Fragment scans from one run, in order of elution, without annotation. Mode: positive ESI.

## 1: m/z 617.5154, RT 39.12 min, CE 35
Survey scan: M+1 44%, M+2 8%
Vs (>70%): 599.467 | M (10-30%): 525.594 543.429 | W (<10%): 533.509 519.398 339.322 561.605 505.497 491.506 335.368 507.456 547.503 581.461 263.270 477.364 501.356 261.239 524.951

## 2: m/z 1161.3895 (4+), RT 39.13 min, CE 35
Vs (>70%): 1470.926 | S (30-70%): 1433.133 | M (10-30%): 1381.601 1471.802 1103.624 1134.069 | W (<10%): 1289.075 1135.234 1215.068 1400.322 1382.650 1267.770 1268.420 1465.486 1105.733 1106.555 1264.004 1489.164

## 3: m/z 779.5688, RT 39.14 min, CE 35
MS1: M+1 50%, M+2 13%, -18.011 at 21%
Vs (>70%): 617.616 | S (30-70%): 761.292 | M (10-30%): 743.512 | W (<10%): 499.194 689.619 735.319 616.212 707.606 463.198 337.248 402.939 537.124 638.529 716.434 481.079 607.545 736.629 629.161

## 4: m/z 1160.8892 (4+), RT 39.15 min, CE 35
Vs (>70%): 1471.128 | S (30-70%): 1381.648 1433.725 | M (10-30%): 930.113 931.010 1267.875 1268.737 1432.767 | W (<10%): 1215.131 1382.665 1098.985 1902.589 1106.109 1103.452 1300.477 1032.266 837.333 1288.167

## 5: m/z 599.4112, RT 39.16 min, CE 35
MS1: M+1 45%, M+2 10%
Vs (>70%): 507.368 | M (10-30%): 581.432 221.176 | W (<10%): 563.315 441.311 543.435 525.542 415.274 377.389 493.423 364.338 391.337 401.288 247.208 373.360 390.217 263.138 299.326

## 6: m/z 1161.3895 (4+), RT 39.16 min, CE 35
Vs (>70%): 1470.942 | S (30-70%): 1433.462 1381.361 1267.885 | M (10-30%): 1134.530 1264.720 1382.205 | W (<10%): 1098.901 1432.826 1186.079 929.688 1300.810 1464.932 930.510 1106.524 1214.821 1100.425 1105.789

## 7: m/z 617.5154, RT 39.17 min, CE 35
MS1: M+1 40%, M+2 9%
Vs (>70%): 599.450 | M (10-30%): 525.539 543.462 | W (<10%): 505.427 533.445 337.396 339.327 519.351 524.916 581.446 491.531 507.523 561.562 335.261 387.448 547.585 431.424 417.443

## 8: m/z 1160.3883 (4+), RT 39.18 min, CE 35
Vs (>70%): 1115.212 984.458 1038.620 1085.725 483.350 | S (30-70%): 496.606 1077.599 1060.113 1096.781 1213.037 1124.385 419.214 857.585 | M (10-30%): 1141.700

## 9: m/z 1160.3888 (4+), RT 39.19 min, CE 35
Vs (>70%): 1471.720 1471.112 1470.419 1381.354 | S (30-70%): 1382.199 1433.833 930.015 1432.950 930.932 1268.348 1267.529 1400.242 | M (10-30%): 1902.499 1103.444 1362.488 1106.143 1020.527 1215.080

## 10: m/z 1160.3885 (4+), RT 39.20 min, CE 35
Vs (>70%): 1471.120 | M (10-30%): 1433.197 1103.556 1381.336 1268.316 1214.700 | W (<10%): 1288.559 1187.034 1382.284 1434.227 1219.324 1400.151 1106.100 1679.439 1299.863 1215.737 1427.518 1032.621

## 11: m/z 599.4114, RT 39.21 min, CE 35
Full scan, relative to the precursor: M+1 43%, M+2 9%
Vs (>70%): 507.452 | M (10-30%): 581.370 221.193 | W (<10%): 543.475 441.354 563.381 525.526 415.337 377.259 493.483 364.315 391.482 209.251 287.212 299.289 401.336 545.408 223.095

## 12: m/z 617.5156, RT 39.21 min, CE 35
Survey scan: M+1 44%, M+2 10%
Vs (>70%): 599.448 | M (10-30%): 525.555 543.449 | W (<10%): 519.459 337.402 505.473 533.420 491.475 339.405 581.506 507.509 561.554 335.346 547.433 417.374 387.449 477.385 349.236

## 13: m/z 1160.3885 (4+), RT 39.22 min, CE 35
Vs (>70%): 1124.566 520.472 1085.449 1142.325 | S (30-70%): 654.988 597.164 785.573 836.853 1687.569 442.129 | M (10-30%): 395.687

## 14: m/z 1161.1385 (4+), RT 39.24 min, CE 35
Vs (>70%): 1471.792 1470.557 | S (30-70%): 1433.553 1471.174 1381.490 930.067 1268.558 931.076 | M (10-30%): 1214.874 1434.384 1106.364 1432.688 1105.504 1267.156 1382.155 1103.495 837.411 1382.887

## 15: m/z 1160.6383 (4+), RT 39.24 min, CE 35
Vs (>70%): 1470.637 1629.332 | S (30-70%): 766.726 1025.817 | M (10-30%): 1074.074 1633.956 576.248 706.552 888.550 | W (<10%): 880.301 1143.701

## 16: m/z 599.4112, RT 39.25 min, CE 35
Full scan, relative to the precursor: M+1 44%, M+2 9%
Vs (>70%): 507.355 | M (10-30%): 581.429 221.137 | W (<10%): 441.319 543.527 563.540 525.514 415.289 377.324 493.301 364.309 391.383 545.317 247.174 203.155 373.361 359.259 401.342

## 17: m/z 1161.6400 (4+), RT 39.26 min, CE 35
Vs (>70%): 1471.327 | S (30-70%): 1433.503 | M (10-30%): 1382.031 1268.642 1267.758 1215.143 1099.264 1103.752 | W (<10%): 1106.575 1902.480 1135.393 1434.164 1472.252 1288.028 931.156 1362.407 1174.521 1400.481

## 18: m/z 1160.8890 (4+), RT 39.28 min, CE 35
Vs (>70%): 1471.143 | S (30-70%): 1433.462 | M (10-30%): 1381.425 930.595 1267.858 1382.256 929.793 | W (<10%): 1902.328 1106.087 1268.718 1214.910 837.383 1400.905 1432.667 1400.008 931.489 1434.428 1901.532

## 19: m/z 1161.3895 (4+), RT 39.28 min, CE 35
Vs (>70%): 1471.079 | S (30-70%): 1433.352 1103.529 | M (10-30%): 1381.977 1268.721 1381.156 | W (<10%): 1472.045 1100.980 1214.586 1289.250 1362.394 1679.712 1489.179 882.518 1300.922 929.802 1400.348 1465.052

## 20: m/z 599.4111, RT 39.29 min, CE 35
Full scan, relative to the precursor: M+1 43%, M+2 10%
Vs (>70%): 507.336 | M (10-30%): 581.380 221.117 | W (<10%): 441.344 543.417 563.483 525.502 415.305 364.242 493.400 377.222 391.312 209.118 235.071 373.302 545.512 207.048 390.305

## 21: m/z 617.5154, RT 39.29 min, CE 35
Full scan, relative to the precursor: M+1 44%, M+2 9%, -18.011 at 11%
Vs (>70%): 599.445 | M (10-30%): 525.509 543.504 | W (<10%): 519.509 505.551 337.241 533.485 561.443 581.523 339.341 491.441 507.492 335.391 547.404 263.220 363.380 373.349 563.413

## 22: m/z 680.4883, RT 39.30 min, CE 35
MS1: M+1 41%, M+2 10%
Vs (>70%): 424.367 496.415 | S (30-70%): 662.523 661.831 478.416 | M (10-30%): 598.960 423.744 670.966 278.084 636.634 663.435 651.043 497.292 597.580 634.846 313.276 550.034 630.385

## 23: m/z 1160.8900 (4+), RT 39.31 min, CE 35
Vs (>70%): 1471.056 1471.714 1381.823 1433.285 | S (30-70%): 1470.420 930.666 1434.123 1267.495 1400.424 | M (10-30%): 1268.504 929.788 1381.052 931.559 1902.855 1105.815 1020.624 1214.515 837.358

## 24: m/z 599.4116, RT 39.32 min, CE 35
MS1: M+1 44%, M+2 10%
Vs (>70%): 507.380 | M (10-30%): 581.425 221.157 | W (<10%): 441.435 563.461 543.439 525.442 415.349 493.330 391.317 377.327 364.286 545.292 580.784 401.340 207.194 203.123 209.255

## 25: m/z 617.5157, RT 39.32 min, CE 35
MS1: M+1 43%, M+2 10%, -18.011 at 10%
Vs (>70%): 599.442 | M (10-30%): 525.572 543.438 | W (<10%): 519.465 533.418 505.393 337.264 339.382 561.427 507.613 581.639 491.554 547.434 261.302 373.393 391.381 421.476 317.318

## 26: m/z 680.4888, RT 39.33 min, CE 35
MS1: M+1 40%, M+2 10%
Vs (>70%): 496.287 662.371 | S (30-70%): 661.593 539.378 507.234 478.387 667.371 424.270 620.839 611.245 | M (10-30%): 643.555 289.247 644.831 582.557 473.540 462.722 581.612 454.151

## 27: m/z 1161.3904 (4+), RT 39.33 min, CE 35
Vs (>70%): 1471.174 | S (30-70%): 1433.434 | M (10-30%): 1381.919 1103.467 1902.085 1268.361 | W (<10%): 1267.678 1381.242 1400.401 1135.094 930.776 1262.841 1363.063 1902.801 1187.066 1382.850 1438.586 837.647

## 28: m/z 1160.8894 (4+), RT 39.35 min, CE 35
Vs (>70%): 1471.291 | S (30-70%): 1433.732 | M (10-30%): 930.152 931.145 1381.396 1382.169 1432.846 1470.324 1268.420 1267.467 | W (<10%): 1032.724 1902.152 837.387 1400.423 1106.605 1103.151 1056.155 1215.216

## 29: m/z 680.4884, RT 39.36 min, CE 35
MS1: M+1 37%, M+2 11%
Vs (>70%): 424.403 662.480 496.329 | S (30-70%): 478.380 661.351 | M (10-30%): 539.439 647.589 493.479 670.818 442.151 631.638 277.239 523.238 427.497 497.399 537.873 524.964 357.196

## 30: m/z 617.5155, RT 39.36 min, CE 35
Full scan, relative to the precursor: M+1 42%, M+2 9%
Vs (>70%): 599.455 | M (10-30%): 543.561 525.463 | W (<10%): 533.529 505.382 519.409 337.333 561.425 491.365 507.411 581.424 335.355 547.541 317.280 359.430 373.351 261.225 403.370

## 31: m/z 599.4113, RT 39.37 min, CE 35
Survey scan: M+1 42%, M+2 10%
Vs (>70%): 507.366 | S (30-70%): 581.385 | M (10-30%): 221.197 543.448 | W (<10%): 563.376 441.474 525.404 415.374 493.420 377.228 391.448 545.453 207.191 209.149 401.349 287.261 364.322 263.232

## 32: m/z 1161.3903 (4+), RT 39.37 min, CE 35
Vs (>70%): 1470.948 | M (10-30%): 1471.721 1381.956 1433.381 1103.417 1214.502 1267.891 1400.393 1134.503 1381.011 1465.218 | W (<10%): 1106.403 1186.146 1105.563 1265.030 929.938 1472.694 1438.627

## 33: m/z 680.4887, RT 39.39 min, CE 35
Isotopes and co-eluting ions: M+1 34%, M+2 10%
Vs (>70%): 661.242 662.384 | S (30-70%): 517.404 355.132 496.266 424.266 663.492 | M (10-30%): 478.567 599.263 356.253 581.362 647.263 670.014 518.423 498.667 644.719 337.416 631.532

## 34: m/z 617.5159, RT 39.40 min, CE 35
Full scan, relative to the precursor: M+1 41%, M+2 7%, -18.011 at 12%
Vs (>70%): 599.495 | M (10-30%): 525.448 543.411 | W (<10%): 533.551 505.490 337.302 519.440 339.329 561.508 335.320 507.492 581.588 547.523 491.464 445.454 359.385 559.506 387.421

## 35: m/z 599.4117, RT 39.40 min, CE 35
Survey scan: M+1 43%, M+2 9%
Vs (>70%): 507.340 | S (30-70%): 581.305 | M (10-30%): 543.539 221.258 | W (<10%): 563.416 441.351 525.462 415.375 377.307 493.328 391.278 401.353 364.241 207.228 545.373 209.260 287.350 359.258

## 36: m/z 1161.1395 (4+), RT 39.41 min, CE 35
Vs (>70%): 1470.736 | S (30-70%): 1433.115 | M (10-30%): 1471.357 1901.953 1214.718 1381.837 1268.184 1105.474 1362.522 1134.538 1103.541 | W (<10%): 1186.477 1400.575 930.066 1215.372 1142.308 836.657 1127.501

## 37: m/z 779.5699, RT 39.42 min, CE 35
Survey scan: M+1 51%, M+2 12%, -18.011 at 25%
Vs (>70%): 617.450 | S (30-70%): 761.261 | M (10-30%): 743.310 725.622 407.346 | W (<10%): 615.686 707.306 683.590 599.542 698.381 481.195 687.328 659.786 486.814 681.366 619.504 378.885 606.994

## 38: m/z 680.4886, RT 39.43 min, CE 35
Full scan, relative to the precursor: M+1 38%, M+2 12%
Vs (>70%): 661.169 662.404 | S (30-70%): 424.466 355.209 663.373 516.694 356.412 499.893 | M (10-30%): 518.084 497.576 660.297 645.413 512.680 539.574 337.103 263.262 507.750 596.564

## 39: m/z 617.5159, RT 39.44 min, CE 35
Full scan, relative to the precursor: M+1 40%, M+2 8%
Vs (>70%): 599.454 | M (10-30%): 525.439 543.565 | W (<10%): 519.444 533.369 505.441 337.415 339.290 561.456 581.461 507.465 491.379 261.261 547.509 335.184 417.456 501.580 403.312

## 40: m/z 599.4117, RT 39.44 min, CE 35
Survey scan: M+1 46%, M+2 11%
Vs (>70%): 507.386 | M (10-30%): 581.316 221.257 543.461 | W (<10%): 563.444 525.432 441.352 493.389 364.376 415.349 391.388 203.134 287.276 209.161 545.405 377.378 401.280 299.250

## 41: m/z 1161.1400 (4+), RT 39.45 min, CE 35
Vs (>70%): 1470.762 | S (30-70%): 1432.996 1381.417 | M (10-30%): 1267.952 930.566 1214.649 1264.545 1362.784 1288.191 1103.443 | W (<10%): 1106.294 1099.021 1100.476 1901.761 1033.189 1300.001 1471.605 1134.269

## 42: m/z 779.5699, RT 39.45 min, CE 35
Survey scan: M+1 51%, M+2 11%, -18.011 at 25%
Vs (>70%): 617.637 | S (30-70%): 761.431 | M (10-30%): 725.568 743.330 616.987 481.213 760.767 671.498 707.215 | W (<10%): 381.422 733.471 407.162 701.341 538.629 339.374 327.154 445.424 533.207

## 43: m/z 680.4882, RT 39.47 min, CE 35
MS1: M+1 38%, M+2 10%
Vs (>70%): 661.371 | S (30-70%): 662.482 499.347 496.469 644.292 355.027 356.178 | M (10-30%): 436.322 647.564 517.224 478.398 516.415 660.565 497.486 518.366 289.326 521.513 663.361

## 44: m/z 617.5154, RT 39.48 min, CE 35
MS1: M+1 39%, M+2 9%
Vs (>70%): 599.450 | M (10-30%): 543.460 525.636 | W (<10%): 519.469 505.372 337.346 533.490 507.443 547.582 491.503 561.487 524.945 263.162 387.381 417.505 317.391 581.699 373.352

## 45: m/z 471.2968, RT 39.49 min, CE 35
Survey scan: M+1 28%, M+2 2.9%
Vs (>70%): 309.353 | S (30-70%): 453.279 417.265 435.409 | M (10-30%): 217.260 235.274 343.265 325.387 | W (<10%): 361.348 399.341 307.214 379.336 233.263 351.284 215.186 277.253 319.303 297.286

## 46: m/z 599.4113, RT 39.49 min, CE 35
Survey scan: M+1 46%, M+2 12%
Vs (>70%): 507.363 | S (30-70%): 581.428 | M (10-30%): 221.201 543.388 | W (<10%): 563.439 525.395 441.298 364.265 415.376 493.321 391.347 377.396 545.411 209.219 203.255 401.335 247.127 287.163

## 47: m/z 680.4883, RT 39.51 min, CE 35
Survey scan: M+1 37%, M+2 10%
Vs (>70%): 661.232 | S (30-70%): 662.233 496.604 597.203 424.188 | M (10-30%): 497.489 598.456 543.230 356.254 500.194 647.431 498.166 615.515 599.589 517.167 663.129 539.275 537.132

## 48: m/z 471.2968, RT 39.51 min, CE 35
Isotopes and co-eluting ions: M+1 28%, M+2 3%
Vs (>70%): 309.246 453.242 | S (30-70%): 417.297 435.315 | M (10-30%): 217.204 235.196 343.255 325.240 379.307 | W (<10%): 307.316 361.274 301.213 233.289 215.242 399.282 351.272 337.350 277.236

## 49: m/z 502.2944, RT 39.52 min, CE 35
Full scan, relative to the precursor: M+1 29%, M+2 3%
Vs (>70%): 361.295 | W (<10%): 484.222 269.261

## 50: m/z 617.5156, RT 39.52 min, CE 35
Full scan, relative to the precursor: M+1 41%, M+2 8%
Vs (>70%): 599.461 | M (10-30%): 525.600 543.436 | W (<10%): 533.449 337.293 519.437 505.442 339.378 524.943 581.503 491.466 507.535 561.468 335.370 387.374 261.293 547.502 417.296

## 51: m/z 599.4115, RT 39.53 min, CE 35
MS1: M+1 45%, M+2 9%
Vs (>70%): 507.422 | S (30-70%): 581.422 | M (10-30%): 543.423 221.206 | W (<10%): 525.491 563.558 441.354 415.303 377.296 545.370 493.316 364.384 580.783 247.183 203.241 391.411 207.230 209.249

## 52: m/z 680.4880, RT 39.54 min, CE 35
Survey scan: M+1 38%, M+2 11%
Vs (>70%): 661.213 424.303 | S (30-70%): 663.524 662.378 496.383 516.934 | M (10-30%): 397.409 636.378 529.358 420.281 670.248 223.220 543.244 497.683 652.872 615.325 357.338 356.321

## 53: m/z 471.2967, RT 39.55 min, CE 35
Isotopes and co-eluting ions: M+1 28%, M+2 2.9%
Vs (>70%): 309.284 | S (30-70%): 453.278 417.352 435.262 | M (10-30%): 235.198 217.183 343.190 325.311 | W (<10%): 379.206 361.332 289.321 307.274 337.292 233.211 399.242 215.240 301.301 241.296

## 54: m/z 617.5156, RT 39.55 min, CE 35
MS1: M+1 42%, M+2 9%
Vs (>70%): 599.466 | M (10-30%): 525.558 543.563 | W (<10%): 519.531 533.458 337.281 505.404 339.401 561.496 581.464 491.481 507.581 335.413 547.521 373.379 377.359 391.447 387.414

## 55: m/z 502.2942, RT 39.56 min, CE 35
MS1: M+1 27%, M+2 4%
Vs (>70%): 361.282 | W (<10%): 484.235 269.339 483.523 203.190

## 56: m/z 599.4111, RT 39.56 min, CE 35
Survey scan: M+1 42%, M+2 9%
Vs (>70%): 507.329 | S (30-70%): 581.346 | M (10-30%): 543.404 221.197 563.366 | W (<10%): 525.539 441.344 415.370 377.269 364.316 401.436 493.373 391.316 209.256 203.261 373.428 299.272 247.206

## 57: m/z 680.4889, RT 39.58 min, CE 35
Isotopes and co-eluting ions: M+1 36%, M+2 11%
Vs (>70%): 661.166 662.377 | S (30-70%): 663.569 634.698 424.216 496.287 497.298 | M (10-30%): 644.893 539.563 647.285 657.933 517.652 523.259 623.237 580.488 643.660 451.169 277.183

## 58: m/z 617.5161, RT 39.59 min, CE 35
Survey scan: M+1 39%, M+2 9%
Vs (>70%): 599.415 | M (10-30%): 543.517 525.436 | W (<10%): 505.369 533.418 337.344 519.500 339.291 561.585 581.519 335.355 507.555 491.431 387.395 547.420 501.514 261.236 403.318

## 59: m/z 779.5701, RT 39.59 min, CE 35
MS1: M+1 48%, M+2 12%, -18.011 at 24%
Vs (>70%): 617.597 | S (30-70%): 761.240 | M (10-30%): 743.363 725.599 | W (<10%): 407.130 481.458 681.669 633.288 638.387 618.669 733.074 707.666 718.756 591.421 762.077 612.651 358.421 734.259

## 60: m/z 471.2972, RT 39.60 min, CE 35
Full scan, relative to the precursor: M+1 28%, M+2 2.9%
Vs (>70%): 309.279 453.253 | S (30-70%): 417.273 435.240 | M (10-30%): 217.213 235.287 343.278 325.201 361.260 399.220 307.319 | W (<10%): 430.007 379.171 319.169 215.239 201.214 241.200 161.161

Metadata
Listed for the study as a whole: Physcomitrium patens, blank sample
Instrument: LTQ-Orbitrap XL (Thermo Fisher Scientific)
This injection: organism: Physcomitrium patens; treatment: 34S treatment; strain: Gransden; tissue: gametophore
Study: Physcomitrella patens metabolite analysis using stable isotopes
